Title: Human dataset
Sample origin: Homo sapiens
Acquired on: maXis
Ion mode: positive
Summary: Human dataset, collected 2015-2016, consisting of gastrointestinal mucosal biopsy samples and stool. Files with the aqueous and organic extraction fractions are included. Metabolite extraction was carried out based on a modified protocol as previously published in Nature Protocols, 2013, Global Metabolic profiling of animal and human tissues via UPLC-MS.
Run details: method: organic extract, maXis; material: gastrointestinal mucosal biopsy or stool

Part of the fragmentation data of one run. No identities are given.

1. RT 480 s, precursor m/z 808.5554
<mass_to_charge>184.0680 146.9771 808.5558 625.4949 749.4852 185.0717 750.4856 626.4989 603.5151 806.5280 604.5206</mass_to_charge>
<int>100 19 15 12 9 9 5 5 5 4 3</int>

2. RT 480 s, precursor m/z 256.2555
<mass_to_charge>256.2556 111.0750 189.9935 155.0844 160.1023 169.0984 107.0809 145.9623 149.9429 186.1849 225.0788 119.9477 110.0634 168.0842 220.8701 147.0835 158.9700 204.8816</mass_to_charge>
<int>100 15 12 9 9 8 8 8 8 8 7 7 7 7 7 7 7 7</int>

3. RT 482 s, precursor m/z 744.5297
<mass_to_charge>603.5153 184.0672 604.5184 605.5211 123.1144 265.2427 339.2776 308.2851 109.0980 161.1250 149.1272 306.2670 121.0973 603.5853 263.2280 137.1284 135.1138 341.2937</mass_to_charge>
<int>100 46 40 13 7 6 5 5 5 5 5 4 4 4 4 4 3 3</int>

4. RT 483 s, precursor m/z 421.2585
<mass_to_charge>155.0064 339.2080 98.9808 184.0696 163.0158 185.0783 337.1759 170.9916 336.1729 185.0044 223.1033 331.2084 419.2995 215.9519 271.0785 117.0699 138.0798 353.1713</mass_to_charge>
<int>100 50 41 40 21 19 18 17 17 16 15 14 13 12 12 12 12 12</int>

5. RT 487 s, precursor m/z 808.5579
<mass_to_charge>184.0683 146.9770 808.5571 625.4981 185.0704 749.4874 603.5158 750.4871</mass_to_charge>
<int>100 18 16 9 6 5 5 4</int>

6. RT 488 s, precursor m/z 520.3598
<mass_to_charge>348.3507 366.3629 184.0684 349.3557 520.3608 155.0049 502.3486 446.3283 367.3673 503.3547 383.3391 185.0716 110.0977 104.1018 459.2354 352.3488 447.3398 98.9815</mass_to_charge>
<int>100 31 26 25 21 20 15 9 8 7 6 5 4 4 4 4 4 4</int>

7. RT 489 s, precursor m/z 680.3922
<mass_to_charge>184.0674 495.3898 496.3923 353.2540 109.0959 155.0998 678.4412 497.3964 185.0708 264.2564 242.1302 341.2957 230.1426 354.2825 421.2532 156.1069 173.1098 664.3864</mass_to_charge>
<int>100 56 23 10 9 9 8 8 7 6 6 6 5 5 4 4 4 4</int>

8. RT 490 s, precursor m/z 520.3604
<mass_to_charge>348.3520 366.3625 349.3559 520.3625 446.3274 155.0057 184.0683 367.3657 502.3477 350.3592 98.9823 383.3444 503.3464 504.3306 272.1819</mass_to_charge>
<int>100 37 27 17 14 14 12 8 7 7 5 5 4 3 3</int>

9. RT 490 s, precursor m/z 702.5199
<mass_to_charge>184.0675 339.2792 313.2661 340.2809 364.2511 314.2656 561.5115 341.2930 185.0717 518.3795 519.3929 109.0996 308.2819 207.9892 559.3777 279.2570 700.4310 239.2363</mass_to_charge>
<int>100 68 19 16 12 9 9 8 8 8 7 6 5 5 5 5 5 5</int>

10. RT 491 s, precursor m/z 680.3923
<mass_to_charge>184.0681 495.3909 496.3971 678.4492 185.0718 109.1002 155.1017 264.2594 497.3987 204.0780 186.0740 519.3909 478.3254 121.1001 229.1349 342.3065</mass_to_charge>
<int>100 16 11 10 9 7 6 5 4 4 3 3 3 3 3 3</int>

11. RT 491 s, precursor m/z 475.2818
<mass_to_charge>251.0388 307.0999 363.1599 308.1009 252.0428 419.2202 364.1667 365.1678 337.2619 363.2131 420.2262 473.3112 342.3048 325.1177 175.0093 251.0826</mass_to_charge>
<int>100 75 73 24 15 12 11 9 5 4 4 4 3 3 3 3</int>

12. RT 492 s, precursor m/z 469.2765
<mass_to_charge>469.2774 343.2141 344.2165 345.2115 294.3033 447.2700 227.0992 312.9502 166.0084 140.9982 423.1732 222.1273 270.1049 161.1326 188.0900 284.1402 178.9702 219.1748</mass_to_charge>
<int>100 43 13 8 4 3 3 3 3 3 3 3 3 2 2 2 2 2</int>

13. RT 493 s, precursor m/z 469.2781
<mass_to_charge>469.2783 343.2136 344.2163 343.2524 184.0684 294.3057 157.0960 290.1662 241.0503 158.9772 135.0785 207.1270 134.9953 185.0710 175.0169 349.7033 361.2156 282.0468</mass_to_charge>
<int>100 52 13 5 4 3 3 2 2 2 2 2 2 2 2 2 2 2</int>

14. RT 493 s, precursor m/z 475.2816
<mass_to_charge>251.0394 363.1613 307.0996 252.0422 308.1043 419.2227 364.1628 184.0691 253.0445 147.1230 475.2748 419.2881 363.2545 319.1840 176.9603 193.0788 208.0091 325.1778</mass_to_charge>
<int>100 93 92 25 19 13 13 8 8 6 6 6 6 6 5 5 5 5</int>

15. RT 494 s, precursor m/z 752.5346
<mass_to_charge>361.2625 362.2650 392.2797 184.0673 307.2914 203.1738 294.3051 611.5186 269.2185 330.2654 121.0971 393.2855 363.2709 133.0975 185.1266 119.0814 129.0497 175.1439</mass_to_charge>
<int>100 28 26 25 22 19 13 11 10 9 8 7 7 6 6 6 6 6</int>

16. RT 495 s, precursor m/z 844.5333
<mass_to_charge>184.0679 661.4780 785.4630 844.5361 662.4808 786.4690 341.2939 124.9965 661.5841 185.0722 705.4782 669.4509</mass_to_charge>
<int>100 25 20 18 11 10 10 6 5 4 3 3</int>

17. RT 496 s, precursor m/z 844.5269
<mass_to_charge>184.0655 661.4720 785.4579 844.5270 662.4731 786.4617 185.0699 663.4760 341.2887</mass_to_charge>
<int>100 28 24 16 14 9 5 3 3</int>

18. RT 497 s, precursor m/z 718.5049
<mass_to_charge>184.0644 577.4921 578.4957 579.4979 575.4769 339.2744 109.0974 308.2745 131.0778 149.1249 239.2242 135.1136 716.4083 265.2403 104.1037 282.2692 534.3969 112.1151</mass_to_charge>
<int>100 49 28 13 7 7 6 5 5 5 5 5 4 4 4 4 4 4</int>

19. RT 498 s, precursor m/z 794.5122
<mass_to_charge>184.0641 535.4064 617.4787 536.4094 606.5229 277.2013 185.0658 635.4906 618.4807 341.2836 605.5136 267.2538 658.4102 146.9740 351.2385 607.5200 195.1256 619.4784</mass_to_charge>
<int>100 52 26 18 16 14 14 13 13 11 10 8 8 7 7 7 7 6</int>

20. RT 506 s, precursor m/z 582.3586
<mass_to_charge>397.3556 398.3584 410.3484 155.0052 173.0152 98.9810 106.0456 477.3193 323.3183 260.0484 109.0988</mass_to_charge>
<int>100 23 16 15 11 8 6 4 4 4 3</int>

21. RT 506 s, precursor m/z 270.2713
<mass_to_charge>270.2708 252.2605 102.0874 116.1050 150.9667 130.1187 148.0907 162.1090 109.1021 144.1383 158.9651 159.1131 141.0739 245.1910 104.0951 95.0816 97.9502 114.0910</mass_to_charge>
<int>100 11 10 8 7 5 4 4 4 4 4 4 4 4 4 4 4 4</int>

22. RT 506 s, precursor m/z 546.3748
<mass_to_charge>374.3655 546.3713 375.3701 184.0666 155.0043 392.3767 201.1576 529.3603 393.3808 262.2518 472.3408 487.2722 494.0008 492.4609 528.3729 207.9919 224.9866 231.0314</mass_to_charge>
<int>100 72 70 56 51 44 29 23 23 19 19 18 18 17 17 17 15 15</int>

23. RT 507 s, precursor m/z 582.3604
<mass_to_charge>397.3568 398.3596 155.0061 410.3497 173.0154 477.3183 98.9816 399.3625 411.3542 106.0459 260.0443 397.4126</mass_to_charge>
<int>100 37 19 15 13 5 5 5 4 4 4 4</int>

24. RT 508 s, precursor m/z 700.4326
<mass_to_charge>184.0686 339.2798 517.3733 641.3583 642.3619 518.3740 700.4272 313.2658 146.9770 340.2823 266.2716 109.0985 495.3876 364.2547 279.2603 135.1133 121.0949 155.0998</mass_to_charge>
<int>100 82 77 51 27 26 26 24 19 16 14 13 13 13 11 11 10 8</int>

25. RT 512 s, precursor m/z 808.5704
<mass_to_charge>184.0712 808.5694 146.9796 625.5067 749.4984 603.5247 750.4992 626.5101 185.0733 604.5289 806.5430</mass_to_charge>
<int>100 22 22 17 15 9 8 7 6 4 4</int>

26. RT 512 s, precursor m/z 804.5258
<mass_to_charge>184.0710 146.9795 749.4976 625.5060 804.5251 603.5256 185.0741</mass_to_charge>
<int>100 12 11 10 8 6 4</int>

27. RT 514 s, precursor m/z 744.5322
<mass_to_charge>603.5172 184.0683 604.5200 605.5229 265.2441 306.2720 135.1126 111.1145 337.2621 308.2884 341.2970 339.2816 175.1439 263.2285 109.0988 247.2364</mass_to_charge>
<int>100 53 44 8 7 6 6 4 4 4 4 4 4 4 3 3</int>

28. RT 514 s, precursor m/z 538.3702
<mass_to_charge>397.3562 398.3581 366.3650 184.0691 367.3640 216.0580 155.0082 98.9810 173.0141 506.3400 399.3622 477.3217 398.4091 521.3602 394.2186 173.0795 122.1020 103.0723</mass_to_charge>
<int>100 19 14 10 10 8 7 7 5 5 4 4 4 4 4 4 4 4</int>

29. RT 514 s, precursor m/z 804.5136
<mass_to_charge>184.0684 625.4991 146.9778 749.4856 804.5183 185.0719 603.5173</mass_to_charge>
<int>100 19 16 14 8 8 7</int>

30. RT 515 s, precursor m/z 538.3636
<mass_to_charge>397.3504 398.3545 366.3586 155.0035 367.3600 216.0535 173.0125 399.3599 397.4055 198.0433</mass_to_charge>
<int>100 22 15 9 5 5 5 4 4 3</int>

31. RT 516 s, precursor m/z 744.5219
<mass_to_charge>603.5083 184.0656 604.5116 605.5161 265.2397 263.2251 306.2661 135.1114 339.2757 95.0811 137.1275 149.1262 310.2951 337.2597 267.2560</mass_to_charge>
<int>100 63 47 10 9 5 5 5 5 5 4 4 3 3 3</int>

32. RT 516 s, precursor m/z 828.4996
<mass_to_charge>184.0657 828.5021 645.4410 769.4273 185.0696 646.4470 767.4128 770.4307</mass_to_charge>
<int>100 15 12 9 7 4 4 3</int>

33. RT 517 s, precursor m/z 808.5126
<mass_to_charge>184.0578 146.9692 808.5133 625.4627 749.4431 603.4811 626.4652 750.4478 604.4849 185.0607 751.4517 627.4688 806.4864 467.2108</mass_to_charge>
<int>100 90 73 55 46 24 21 20 8 5 5 5 4 4</int>

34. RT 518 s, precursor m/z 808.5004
<mass_to_charge>184.0551 146.9673 808.5005 625.4533 749.4321 603.4739 626.4542 750.4344 604.4764 185.0577 627.4609 751.4383 467.2062</mass_to_charge>
<int>100 94 63 47 41 24 21 18 9 5 5 4 3</int>

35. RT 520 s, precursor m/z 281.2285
<mass_to_charge>95.0783 133.0913 109.0932 105.0625 119.0771 147.1066 149.1229 161.1210 107.0776 135.1087 245.2089 121.0925 175.1360 123.1085 97.0953 91.0483 149.0119 163.1355</mass_to_charge>
<int>100 94 93 82 80 70 65 64 55 48 44 43 39 39 30 29 27 26</int>

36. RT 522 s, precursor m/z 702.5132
<mass_to_charge>339.2747 184.0662 364.2455 313.2597 340.2774 109.0954 311.2482 561.5005 265.2405 111.1115 279.2558 163.1395 125.0025 563.5074 150.1302 185.0683 266.2674 438.2779</mass_to_charge>
<int>100 90 31 26 24 14 12 12 11 11 11 8 8 7 7 7 7 7</int>

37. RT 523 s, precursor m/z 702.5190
<mass_to_charge>339.2780 184.0667 313.2654 340.2807 364.2490 279.2583 135.1138 121.0965 282.2712 314.2682 265.2439 561.5012 390.2678 155.0058 177.1636 136.1244 563.5144 311.2468</mass_to_charge>
<int>100 92 39 21 20 18 15 12 11 10 10 9 9 8 8 7 7 7</int>

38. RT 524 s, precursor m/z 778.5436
<mass_to_charge>184.0679 204.0789 387.2776 146.9767 599.4799 554.4932 723.4666 572.5019 186.0706 138.0520 282.2711 555.4957 229.1339 577.5003 168.0598 366.1278 392.2776 388.2801</mass_to_charge>
<int>100 74 64 54 49 45 44 30 25 24 23 22 21 19 18 16 16 15</int>

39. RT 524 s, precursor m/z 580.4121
<mass_to_charge>184.0673 397.3559 104.1031 580.4169 185.0714 398.3537 283.2553 124.9948 156.1313 155.0057 562.4026 284.2638 181.0206 258.1034 173.0131 258.1271 99.0389 397.4437</mass_to_charge>
<int>100 26 21 18 16 10 10 9 8 7 7 6 6 6 5 5 5 5</int>

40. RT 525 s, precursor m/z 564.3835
<mass_to_charge>423.3692 424.3728 392.3743 155.0031 184.0682 283.2563 525.2198 425.3743 216.0569 349.3365 405.3523 95.0825 149.1285 479.3233 339.2126 173.0134 124.1150 141.0878</mass_to_charge>
<int>100 32 21 11 11 11 11 9 8 8 7 6 5 5 5 5 4 4</int>

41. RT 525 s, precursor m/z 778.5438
<mass_to_charge>204.0796 146.9758 184.0671 572.5038 387.2754 554.4916 599.4788 723.4664 138.0505 577.4991 555.5004 186.0705 392.2823 168.0598 282.2697 389.2932 283.2686 229.1355</mass_to_charge>
<int>100 88 79 57 56 55 41 40 38 36 33 26 26 24 22 21 19 17</int>

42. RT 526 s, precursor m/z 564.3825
<mass_to_charge>423.3685 424.3722 392.3756 349.3324 393.3778 216.0526 425.3712 283.2527 503.3367 165.0899 264.2395 506.3477 337.1959 353.1305 504.3303 369.1340 111.1167 293.1492</mass_to_charge>
<int>100 26 24 11 10 10 7 6 6 5 5 5 5 5 5 4 4 4</int>

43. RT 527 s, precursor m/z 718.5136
<mass_to_charge>184.0672 577.4962 578.5002 265.2396 111.1104 575.4850 579.5048 123.1146 247.2317 339.2808 282.2722 341.2947 185.0707 239.2261 177.1582 121.0938 337.2676 716.4341</mass_to_charge>
<int>100 43 17 14 6 6 6 6 6 6 5 5 5 5 5 5 4 4</int>

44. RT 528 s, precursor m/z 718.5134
<mass_to_charge>184.0675 577.5009 578.5006 185.0693 716.4578 339.2773 124.9955 265.2414 121.0997 308.2842 309.2857 337.1976 239.2303 576.4913 575.4862 466.3059 504.3395 123.1193</mass_to_charge>
<int>100 55 24 11 10 10 9 8 8 8 7 6 6 6 5 5 5 5</int>

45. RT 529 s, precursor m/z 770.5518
<mass_to_charge>184.0672 629.5273 627.5076 630.5308 341.2939 628.5090 146.9747 185.0725 407.2296 291.1868 194.9968 599.4804 164.0033</mass_to_charge>
<int>100 24 20 8 7 7 5 5 4 4 3 3 3</int>

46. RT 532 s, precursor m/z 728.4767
<mass_to_charge>184.0713 339.2858 728.4747 185.0750 340.2879</mass_to_charge>
<int>100 14 11 10 5</int>

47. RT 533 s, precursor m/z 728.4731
<mass_to_charge>184.0706 339.2838 728.4717 185.0737 337.2696 392.2806</mass_to_charge>
<int>100 24 11 6 4 3</int>

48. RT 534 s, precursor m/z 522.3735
<mass_to_charge>350.3660 184.0667 368.3746 522.3723 351.3718 369.3803 155.0031 448.3365 504.3628 352.3703 449.3450 341.2914 161.1273 370.3802 179.1534 184.1038 406.9671 431.0968</mass_to_charge>
<int>100 57 39 33 22 14 13 11 8 8 7 7 7 7 6 6 6 5</int>

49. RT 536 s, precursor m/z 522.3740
<mass_to_charge>350.3661 351.3679 368.3773 522.3730 184.0676 504.3599 155.0055 369.3809 352.3719 448.3411 505.3646 341.2931 198.0483 104.1045</mass_to_charge>
<int>100 33 25 21 18 15 13 8 6 5 5 5 4 3</int>

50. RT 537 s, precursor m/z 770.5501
<mass_to_charge>184.0676 629.5272 630.5300 627.5099 341.2923 185.0691 194.9961 628.5204 631.5342 146.9753</mass_to_charge>
<int>100 25 14 12 10 7 5 4 4 4</int>

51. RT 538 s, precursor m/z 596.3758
<mass_to_charge>411.3711 412.3731 184.0714 155.0062 264.2606 187.0683 173.0162 265.2666 413.3831 425.3675 412.4216 424.3703 259.1453 163.0151 301.1380 594.3683 132.0788 378.3667</mass_to_charge>
<int>100 43 31 21 20 16 13 13 12 12 11 11 10 10 9 8 8 8</int>

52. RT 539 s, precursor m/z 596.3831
<mass_to_charge>411.3776 412.3813 155.0087 264.2656 184.0704 173.0214 424.3759 242.0356 313.7266 425.3791 260.0498 282.2736 421.4001 158.0595 162.0722 412.4435 125.0026 175.0201</mass_to_charge>
<int>100 38 33 30 30 28 18 13 11 11 10 10 9 8 8 8 8 8</int>

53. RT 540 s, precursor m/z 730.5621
<mass_to_charge>184.0715 339.2849 340.2883 591.5295 185.0773 392.2875 337.2692</mass_to_charge>
<int>100 25 10 9 5 4 4</int>

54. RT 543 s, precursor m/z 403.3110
<mass_to_charge>403.3103 117.9606 137.9686 171.1350 121.0624 173.1304 187.0476 275.2326 95.0849 178.9862 271.2405 347.2957 133.1033 145.0981 166.0107 179.1112 356.1800 383.3304</mass_to_charge>
<int>100 18 16 14 13 12 12 12 12 12 11 11 11 11 11 11 11 11</int>

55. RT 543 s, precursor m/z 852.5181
<mass_to_charge>184.0704 667.4428 791.4318 850.5035 668.4467 669.4556 792.4353 793.4441 852.5125 185.0721 794.4475 670.4597 671.4674 795.4578 146.9797 535.2018 850.5917 186.0736</mass_to_charge>
<int>100 78 48 43 31 25 25 22 16 10 10 9 6 6 5 4 4 3</int>

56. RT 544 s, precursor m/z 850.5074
<mass_to_charge>184.0707 667.4427 791.4334 850.5056 669.4575 793.4479 668.4476 792.4357 670.4615 185.0748 794.4512 848.5464</mass_to_charge>
<int>100 39 29 23 18 17 17 10 7 6 4 4</int>

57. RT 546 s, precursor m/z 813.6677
<mass_to_charge>184.0705 629.4624 753.4524 185.0732 146.9794 630.4659 810.5776 754.4581</mass_to_charge>
<int>100 14 11 7 6 5 5 4</int>

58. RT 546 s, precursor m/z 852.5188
<mass_to_charge>184.0703 669.4585 852.5181 793.4453 670.4589 667.4375 185.0730 794.4523 791.4360 671.4653 795.4607 850.5056 124.9979 792.4370</mass_to_charge>
<int>100 27 17 16 14 13 9 9 6 5 5 4 4 3</int>

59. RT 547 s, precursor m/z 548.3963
<mass_to_charge>376.3857 548.3977 394.3951 377.3885 119.0822 474.3634 155.0051 530.3879 411.3779 184.0683 475.3643 478.3242 263.1260 493.9940 395.4017 142.0202 109.1015 531.3940</mass_to_charge>
<int>100 40 35 32 19 18 18 16 15 14 14 13 12 11 10 10 9 8</int>

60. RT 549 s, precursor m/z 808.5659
<mass_to_charge>184.0701 146.9791 808.5668 625.5035 749.4939 626.5061 750.4957 603.5218 629.4603 604.5245 185.0719 753.4544 627.5117</mass_to_charge>
<int>100 56 40 35 25 15 14 14 9 7 6 6 4</int>

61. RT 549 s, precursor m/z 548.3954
<mass_to_charge>376.3866 394.3958 377.3877 184.0685 548.3906 411.3766 478.3198 119.0830 334.1602 493.9904 369.1776 155.0088 331.2123 380.3822 395.3939 263.1204 474.3546 475.3661</mass_to_charge>
<int>100 39 27 15 14 14 13 12 12 11 11 11 10 9 9 8 8 7</int>

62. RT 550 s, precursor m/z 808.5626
<mass_to_charge>184.0691 146.9784 808.5618 625.5008 749.4891 750.4944 626.5048 603.5190 629.4585 604.5230 753.4456 185.0707 751.4980 627.5085</mass_to_charge>
<int>100 65 44 35 30 15 14 13 9 8 7 5 4 3</int>

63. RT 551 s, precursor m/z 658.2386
<mass_to_charge>204.0833 138.0517 168.0615 186.0715 205.0873 184.0680 169.0634 126.0505 144.0625 98.0572 420.3112 177.0306 314.1954 139.0529 145.0620 187.0746 306.9757 351.1088</mass_to_charge>
<int>100 31 25 21 18 14 13 9 9 8 6 5 5 5 5 5 5 5</int>

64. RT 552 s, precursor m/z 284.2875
<mass_to_charge>284.2882 134.0938 115.9615 102.0880 200.1964 121.0594 114.0851 144.0511 130.1185 214.2230 174.9868 67.9897 76.9279 186.1785 195.7938 161.1315 217.8775 255.9023</mass_to_charge>
<int>100 8 7 7 5 5 4 4 4 4 4 4 4 4 4 4 4 4</int>

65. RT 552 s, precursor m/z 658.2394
<mass_to_charge>204.0817 138.0513 186.0717 168.0607 205.0858 184.0714 126.0515 144.0613 187.0775 127.0521 139.0543 366.1331 47.8992 408.7374 109.0241 155.0833 220.1017 157.0500</mass_to_charge>
<int>100 57 44 41 18 16 13 10 9 9 9 8 7 6 6 5 5 5</int>

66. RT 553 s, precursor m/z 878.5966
<mass_to_charge>184.0687 264.2630 536.4881 518.4780 537.4923 252.2625 282.2686 860.5918 506.4806 874.5623 185.0721 272.2481 520.4955 695.4645 819.4490 265.2657 519.4880 821.4708</mass_to_charge>
<int>100 56 31 27 16 15 11 10 10 9 8 7 7 7 6 6 5 5</int>

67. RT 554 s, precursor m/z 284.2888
<mass_to_charge>284.2894 134.0932 282.2130 153.0728 211.1264 102.0899 79.9898 144.1373 212.1454 159.1172 222.8634 171.0965 177.9551 220.0845 258.1591 107.0696 116.9722 191.1742</mass_to_charge>
<int>100 21 20 12 11 11 9 9 9 9 9 8 8 8 8 8 8 8</int>

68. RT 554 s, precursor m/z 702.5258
<mass_to_charge>339.2817 184.0694 313.2672 340.2870 364.2508 261.2496 279.2627 121.0979 561.5038 265.2489 341.2848 314.2709 107.0801 95.0812 562.5123 284.2942 462.2960 245.1001</mass_to_charge>
<int>100 76 28 25 19 12 12 11 11 11 10 9 7 7 6 6 6 5</int>

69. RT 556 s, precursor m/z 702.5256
<mass_to_charge>339.2810 184.0683 340.2832 313.2671 364.2528 279.2622 314.2749 185.0729 266.2802 151.1424 311.2468 124.9955 121.0990 561.5082 265.2457 139.1092 247.2347 109.0985</mass_to_charge>
<int>100 58 37 25 22 14 9 9 9 8 8 8 8 8 8 7 6 6</int>

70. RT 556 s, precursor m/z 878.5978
<mass_to_charge>184.0686 264.2627 536.4909 518.4797 537.4918 693.4501 252.2632 506.4820 265.2652 282.2719 185.0702 519.4818 272.2523 507.4803 694.4490 817.4403 818.4338 874.5460</mass_to_charge>
<int>100 41 34 24 15 15 14 13 11 11 11 10 10 9 8 8 7 7</int>

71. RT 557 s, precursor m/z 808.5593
<mass_to_charge>184.0690 146.9778 808.5588 625.4996 749.4875 185.0717 806.5312 603.5176 629.4590 750.4912 626.5019 753.4469</mass_to_charge>
<int>100 18 12 9 8 6 5 5 4 4 4 3</int>

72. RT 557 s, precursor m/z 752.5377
<mass_to_charge>361.2634 184.0692 362.2672 392.2811 307.2921 294.3076 203.1756 269.2204 611.5220 363.2701 157.0957 578.5073 389.2964 577.5040 613.5306 204.1757 171.1112 308.2936</mass_to_charge>
<int>100 53 43 37 19 12 10 9 9 8 8 7 6 6 6 6 6 6</int>

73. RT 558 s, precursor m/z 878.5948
<mass_to_charge>184.0684 264.2613 518.4777 536.4892 185.0706 693.4523 265.2662 876.5632 817.4357 694.4492 695.4644 537.4929 506.4755 819.4521 820.4528 146.9772 876.5360 282.2744</mass_to_charge>
<int>100 39 34 19 18 16 11 11 10 10 9 9 9 8 8 8 8 8</int>

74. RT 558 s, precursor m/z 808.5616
<mass_to_charge>184.0696 146.9783 808.5626 625.5003 749.4901 185.0718 626.5052 750.4922 603.5206 806.5351 629.4608</mass_to_charge>
<int>100 19 15 13 11 7 5 5 5 3 3</int>
